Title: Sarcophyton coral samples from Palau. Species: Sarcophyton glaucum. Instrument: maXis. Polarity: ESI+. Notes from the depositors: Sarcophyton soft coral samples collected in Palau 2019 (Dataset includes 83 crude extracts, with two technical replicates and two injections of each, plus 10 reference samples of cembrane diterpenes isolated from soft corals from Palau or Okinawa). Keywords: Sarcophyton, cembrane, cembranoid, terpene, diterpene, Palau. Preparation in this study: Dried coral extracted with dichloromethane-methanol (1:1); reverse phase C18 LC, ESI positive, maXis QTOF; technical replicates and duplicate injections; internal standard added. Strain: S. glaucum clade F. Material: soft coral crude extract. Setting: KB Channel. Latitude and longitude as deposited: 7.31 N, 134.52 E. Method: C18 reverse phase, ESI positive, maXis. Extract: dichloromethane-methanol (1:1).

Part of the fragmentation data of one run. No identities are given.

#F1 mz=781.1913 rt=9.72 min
184.052	100
223.044	6
262.243	6
285.001	7
300.049	6
355.062	12
356.061	15
357.060	10
361.016	6
639.542	7
779.511	9
779.585	6
779.649	6
781.190	92

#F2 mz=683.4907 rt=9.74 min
151.050	11
163.053	15
165.068	28
177.069	16
191.086	7
203.087	15
205.104	10
273.171	10
283.157	17
301.168	36
333.195	100
334.201	26
681.497	9
683.485	6

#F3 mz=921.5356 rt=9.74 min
305.969	11
593.190	7
625.221	100
626.225	41
627.221	39
628.220	13
642.225	8
643.233	37
644.235	18
645.229	18
903.525	10
905.527	7
918.537	7
921.534	13

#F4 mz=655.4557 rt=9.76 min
271.191	3
295.189	4
339.183	67
340.187	13
399.208	70
400.210	17
401.216	3
514.492	4
532.508	3
595.433	13
596.433	3
597.443	4
653.486	3
655.457	100

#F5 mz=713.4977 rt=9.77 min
184.052	13
349.190	12
355.180	17
356.181	5
369.194	17
429.221	9
454.296	5
646.546	5
647.541	5
653.477	6
710.533	22
710.635	6
711.542	84
713.500	100

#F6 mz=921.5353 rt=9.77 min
305.969	11
593.192	7
625.222	100
626.226	40
627.222	41
628.221	13
642.224	10
643.232	43
644.234	17
645.231	15
646.236	7
903.522	14
904.529	8
921.536	14

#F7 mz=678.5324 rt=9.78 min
161.109	6
165.067	4
213.147	9
259.156	5
271.192	24
272.198	7
299.189	5
333.193	4
371.210	100
372.215	25
420.242	7
675.467	20
676.475	16
678.530	10

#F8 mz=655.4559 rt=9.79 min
151.051	5
295.190	5
339.183	72
340.188	16
399.207	80
400.209	22
401.218	6
514.493	7
532.509	7
595.432	16
596.436	7
597.448	5
653.475	11
655.457	100

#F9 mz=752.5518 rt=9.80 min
184.053	6
337.168	8
361.267	9
397.188	10
432.302	7
496.305	11
628.527	9
688.552	27
689.555	15
692.523	8
693.526	6
749.514	6
750.533	7
752.550	100

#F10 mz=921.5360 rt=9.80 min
305.969	9
625.221	100
626.225	41
627.220	38
628.222	9
642.221	8
643.233	42
644.233	17
645.233	15
646.233	6
903.525	9
904.526	6
918.530	6
921.536	11

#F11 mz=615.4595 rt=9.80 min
84.994	3
101.030	2
297.196	3
357.198	10
357.229	4
359.212	8
360.237	3
361.224	3
361.274	5
555.435	2
612.450	5
612.521	24
613.445	72
615.458	100

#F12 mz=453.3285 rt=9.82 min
187.016	100
188.018	11
205.029	4
221.094	1
323.133	2
451.245	1
453.327	15

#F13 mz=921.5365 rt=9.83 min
305.969	10
593.197	7
625.221	100
626.225	42
627.220	38
628.222	13
642.222	9
643.234	43
644.232	17
645.230	13
646.236	6
903.521	12
905.525	6
921.534	13

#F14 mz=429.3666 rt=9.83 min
137.071	5
149.071	7
151.050	5
163.088	14
165.068	100
166.071	10
167.048	12
173.074	5
175.090	6
177.069	22
191.085	14
205.103	16
219.119	10
429.366	16

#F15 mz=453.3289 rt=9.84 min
187.016	100
188.020	11
189.021	2
205.028	5
206.033	1
453.330	15

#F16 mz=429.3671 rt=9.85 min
137.070	5
149.071	13
151.051	5
163.089	17
165.068	100
166.071	8
167.047	10
175.090	8
177.069	16
187.091	4
191.086	16
205.103	15
219.119	8
429.367	12

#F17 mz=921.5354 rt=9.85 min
305.970	7
593.190	6
625.222	100
626.224	41
627.220	40
628.221	11
642.225	8
643.233	37
644.235	19
645.232	14
903.523	12
904.524	7
905.528	6
921.538	10

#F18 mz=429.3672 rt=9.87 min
135.054	4
137.070	5
149.071	13
163.089	17
165.068	100
166.072	8
175.091	4
177.069	19
191.087	19
201.109	4
205.103	17
219.122	6
247.154	5
429.369	12

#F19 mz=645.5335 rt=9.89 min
262.238	32
263.241	10
264.254	75
265.257	17
280.251	46
500.479	58
501.486	25
502.494	99
503.498	39
518.490	61
519.494	18
520.507	100
521.510	39
643.457	27

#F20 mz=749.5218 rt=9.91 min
184.052	59
185.056	7
325.203	4
493.273	7
497.305	16
498.309	4
581.456	3
628.525	2
688.548	12
689.550	4
692.530	3
746.601	4
747.607	3
749.522	100

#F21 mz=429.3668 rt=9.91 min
137.070	6
149.071	9
163.088	13
165.068	100
166.071	8
177.070	20
191.086	22
205.104	18
219.118	12
233.133	5
367.182	7
427.201	6
427.299	6
429.365	16

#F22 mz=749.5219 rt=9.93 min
184.052	64
185.056	6
186.057	3
325.204	2
361.262	3
493.278	6
497.305	16
498.309	5
581.457	3
688.549	7
689.549	3
746.601	8
747.599	4
749.521	100

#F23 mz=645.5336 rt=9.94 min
262.238	4
264.254	10
265.260	2
280.251	5
500.479	6
501.482	2
502.495	14
503.499	5
518.491	7
519.490	2
520.506	15
521.509	7
567.437	3
643.455	100

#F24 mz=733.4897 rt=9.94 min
182.037	9
184.052	13
279.074	19
297.084	8
321.304	13
325.263	6
361.265	17
621.360	5
673.464	14
674.470	8
730.530	24
730.602	6
731.531	15
733.491	100

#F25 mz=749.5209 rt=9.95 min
184.052	18
185.057	2
186.058	1
239.222	1
313.261	2
314.266	1
361.266	1
493.272	8
494.277	2
497.306	16
498.310	4
746.606	2
747.605	1
749.521	100

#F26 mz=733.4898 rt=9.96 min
182.038	8
184.052	11
279.073	25
297.084	16
321.301	10
361.266	22
362.268	7
416.308	11
480.307	15
668.525	14
673.468	12
730.527	22
731.530	13
733.492	100

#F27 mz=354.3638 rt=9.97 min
71.050	3
74.024	2
123.014	2
181.060	2
187.013	2
253.085	2
352.346	3
354.365	100

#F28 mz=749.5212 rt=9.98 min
184.052	33
185.056	3
186.056	1
239.220	1
313.264	3
361.268	2
493.273	10
494.279	2
495.278	1
497.306	19
498.309	5
746.595	4
747.590	2
749.520	100

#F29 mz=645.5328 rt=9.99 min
262.238	32
264.254	94
280.250	55
352.311	24
500.477	46
501.485	16
502.495	96
503.497	42
518.491	44
519.491	16
520.505	100
521.511	34
535.321	25
643.456	62

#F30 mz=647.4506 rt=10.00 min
264.254	22
265.256	4
280.252	9
352.311	13
423.192	4
502.494	28
503.498	10
520.506	24
521.511	10
535.322	20
536.326	5
644.459	16
645.465	9
647.452	100

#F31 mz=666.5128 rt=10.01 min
147.989	13
355.216	15
374.295	17
438.297	34
439.299	11
540.475	5
542.488	6
560.500	9
602.512	30
603.457	4
603.513	10
611.463	15
663.507	4
666.511	100

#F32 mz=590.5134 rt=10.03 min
81.037	20
95.054	22
109.072	21
145.075	21
147.092	17
159.093	21
173.111	17
257.211	65
274.239	60
275.224	22
280.249	100
281.253	19
554.490	33
555.494	17

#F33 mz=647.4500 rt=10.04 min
264.253	12
280.252	6
352.314	4
502.495	15
503.500	5
520.506	16
521.508	5
535.322	20
536.328	8
537.338	3
643.456	4
644.458	74
645.464	21
647.450	100

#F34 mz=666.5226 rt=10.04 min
147.988	32
183.081	76
259.155	42
319.181	62
347.212	100
355.213	35
365.222	39
438.299	35
560.498	36
602.513	28
603.458	71
604.463	43
611.461	32
612.496	83

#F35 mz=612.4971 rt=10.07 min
93.038	2
147.090	2
282.264	2
341.200	2
355.180	2
355.216	2
356.242	2
357.235	3
359.216	6
553.419	2
609.449	5
609.683	2
610.466	3
612.497	100

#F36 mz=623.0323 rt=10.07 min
262.239	9
331.944	11
351.951	8
393.963	17
413.969	10
415.966	10
455.983	17
457.978	6
475.989	19
477.986	32
540.004	82
541.008	10
558.016	28
623.032	100

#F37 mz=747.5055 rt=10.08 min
184.052	100
185.055	5
251.075	19
269.087	7
325.204	6
575.356	5
581.451	6
612.496	4
635.379	3
687.484	8
688.491	5
744.543	17
745.546	11
747.504	61

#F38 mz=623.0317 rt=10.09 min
262.238	8
331.944	9
351.953	7
367.179	7
393.964	17
413.971	9
415.966	11
455.983	15
475.991	16
477.986	30
540.004	79
541.007	10
558.015	24
623.032	100

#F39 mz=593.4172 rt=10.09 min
81.036	2
107.057	1
119.057	2
257.213	2
274.238	1
280.249	3
337.167	100
338.171	22
339.182	2
355.180	1
554.493	1
590.432	1
591.427	2
593.416	13

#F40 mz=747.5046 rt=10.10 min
184.052	100
185.056	8
205.067	6
233.064	8
251.075	24
269.088	18
325.204	5
581.454	10
684.521	6
687.479	14
688.483	7
744.541	38
745.547	24
747.506	89

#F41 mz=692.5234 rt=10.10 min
165.068	3
293.122	9
374.297	11
375.304	3
411.265	4
438.294	24
439.306	4
626.518	2
628.526	18
629.531	10
630.534	3
689.498	11
690.508	13
692.525	100

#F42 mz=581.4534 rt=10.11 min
93.039	3
107.056	14
119.058	4
121.074	3
133.075	4
147.092	4
159.094	7
267.197	5
325.203	100
326.207	24
327.212	5
578.446	27
579.446	12
581.453	60

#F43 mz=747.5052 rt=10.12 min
184.052	61
205.068	5
233.064	7
251.076	20
269.088	27
325.203	4
575.351	5
581.454	7
684.518	5
687.484	17
688.482	6
744.542	36
745.544	22
747.505	100

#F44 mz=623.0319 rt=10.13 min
262.238	7
331.944	8
367.178	8
369.196	8
393.963	17
413.972	11
415.967	11
455.984	15
475.991	17
477.986	31
540.004	89
541.007	11
558.015	29
623.032	100

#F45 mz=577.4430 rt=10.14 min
107.056	1
237.130	2
253.127	1
295.176	12
296.179	2
323.185	1
325.203	5
535.394	2
536.396	1
575.385	1
575.422	1
575.457	1
577.443	100

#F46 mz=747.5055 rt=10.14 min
184.052	100
185.056	7
205.066	6
251.076	41
252.080	6
269.089	17
308.138	7
632.412	5
684.519	9
687.482	12
688.480	5
744.541	83
745.547	52
747.505	99

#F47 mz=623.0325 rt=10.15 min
331.945	7
351.951	7
369.195	33
370.200	6
393.963	13
413.972	10
415.964	8
455.982	15
475.989	15
477.985	27
540.004	72
541.007	8
558.014	26
623.032	100

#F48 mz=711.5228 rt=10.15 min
151.051	8
163.052	9
165.068	21
177.070	10
191.087	6
203.088	9
273.171	8
283.156	9
301.168	29
302.171	6
333.195	100
334.199	20
379.314	5
708.525	4

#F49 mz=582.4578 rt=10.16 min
105.039	7
107.055	16
135.090	7
159.095	9
173.110	9
323.188	13
325.204	100
326.206	31
327.217	43
328.222	7
579.443	87
580.443	43
580.635	7
582.456	49

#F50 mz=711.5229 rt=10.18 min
151.050	5
163.052	9
165.068	21
177.070	8
203.089	11
273.171	10
283.157	10
301.168	31
302.170	6
333.196	100
334.199	23
352.313	4
379.310	5
416.314	5

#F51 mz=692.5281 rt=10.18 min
152.042	1
277.199	1
374.295	16
375.298	5
376.307	2
438.296	33
439.300	9
440.295	2
628.527	26
629.533	12
630.542	4
689.537	4
690.525	3
692.528	100

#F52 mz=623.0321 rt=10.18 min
331.943	10
351.949	6
367.215	6
369.194	15
393.962	15
413.970	11
415.966	11
455.983	13
475.991	17
477.987	26
540.004	79
541.007	10
558.013	22
623.032	100

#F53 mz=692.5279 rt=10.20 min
374.296	16
375.298	4
376.305	2
434.268	1
438.295	35
439.299	10
440.294	2
558.484	3
628.529	28
629.529	15
630.542	4
689.531	11
690.542	6
692.527	100

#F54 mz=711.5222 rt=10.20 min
151.051	7
163.051	8
165.068	19
177.069	10
189.069	3
203.088	13
205.103	4
273.171	11
283.157	12
301.167	24
302.172	9
333.195	100
334.198	25
379.311	4

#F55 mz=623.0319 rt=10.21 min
331.943	8
351.950	8
367.217	7
393.963	20
413.973	12
415.969	11
455.984	17
475.991	20
477.984	32
540.004	90
541.007	11
558.015	28
558.483	17
623.032	100

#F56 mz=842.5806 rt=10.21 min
282.141	2
300.150	2
318.156	4
328.143	2
346.157	13
347.158	2
364.170	7
657.583	2
670.430	3
761.603	3
782.560	9
783.568	7
784.578	2
842.581	100

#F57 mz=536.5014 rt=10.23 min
94.033	2
121.074	1
133.074	1
245.211	1
250.237	7
251.241	1
256.248	4
262.238	100
263.242	23
264.247	2
280.250	18
281.254	4
518.491	3
519.497	1

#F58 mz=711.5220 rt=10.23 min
151.050	6
163.053	12
165.068	23
177.070	9
191.088	5
203.087	11
273.171	10
283.155	12
301.168	27
302.171	7
333.195	100
334.200	21
379.311	5
709.573	4

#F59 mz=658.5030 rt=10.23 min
161.036	5
179.048	7
207.046	13
225.058	66
243.071	5
377.186	7
489.313	19
546.375	19
547.378	6
549.338	17
601.443	36
602.448	9
656.483	9
658.503	100

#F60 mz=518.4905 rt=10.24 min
91.021	2
93.038	2
94.034	3
95.053	2
121.073	2
245.208	2
250.237	8
251.242	2
256.249	3
262.238	100
263.241	22
280.249	20
281.253	5
518.485	2
